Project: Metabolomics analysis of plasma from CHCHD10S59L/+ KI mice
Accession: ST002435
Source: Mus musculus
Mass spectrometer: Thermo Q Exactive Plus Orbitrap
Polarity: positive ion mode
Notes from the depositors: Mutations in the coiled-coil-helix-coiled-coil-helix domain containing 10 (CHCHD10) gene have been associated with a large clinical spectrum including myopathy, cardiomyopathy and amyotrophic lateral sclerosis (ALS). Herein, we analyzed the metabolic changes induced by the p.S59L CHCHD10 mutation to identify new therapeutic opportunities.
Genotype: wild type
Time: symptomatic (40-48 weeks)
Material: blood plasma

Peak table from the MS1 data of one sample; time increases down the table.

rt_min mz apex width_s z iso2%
8.99 262.908 1.2e6 9 - -
8.99 289.140 8.3e5 5 - -
8.99 382.867 7.2e5 7 - -
8.99 130.050 5.2e5 5 - -
8.99 131.082 1.6e6 9 - -
8.99 338.208 6.9e5 13 - -
9.00 246.084 7.6e5 5 - -
9.00 160.072 6.1e5 3 - -
9.00 337.140 5.4e5 5 - -
9.00 132.102 2.0e6 57 - -
9.00 164.092 8.2e5 5 - -
9.01 262.149 1.6e6 5 - -
9.01 105.111 1.0e6 7 - -
9.01 246.098 5.0e5 12 1 -
9.02 232.093 3.0e6 7 1 -
9.02 235.093 3.0e6 9 - -
9.02 262.129 2.4e6 15 - -
9.02 248.114 1.5e6 8 1 -
9.02 293.099 6.6e5 5 - -
9.02 173.093 3.9e6 6 - -
9.02 243.109 3.5e6 5 1 -
9.02 282.119 3.1e6 9 - -
9.02 264.109 2.6e6 9 1 -
9.02 280.140 2.4e6 16 - -
9.02 594.378 1.2e6 7 1 -
9.02 246.109 8.6e5 5 - -
9.03 128.071 1.6e6 100 - -
9.03 88.076 1.3e6 7 - -
9.03 624.390 7.1e5 5 1 -
9.03 281.114 6.3e5 6 - -
9.04 345.204 5.4e5 5 - -
9.04 276.181 1.9e6 9 1 5
9.04 217.077 6.6e5 5 - -
9.05 238.055 2.0e6 6 1 -
9.05 319.151 9.9e5 1 - -
9.06 156.041 1.9e6 5 - -
9.06 114.056 1.0e6 12 - -
9.07 155.082 6.2e5 8 - -
9.07 68.050 1.1e6 7 - -
9.07 575.419 6.0e5 8 - -
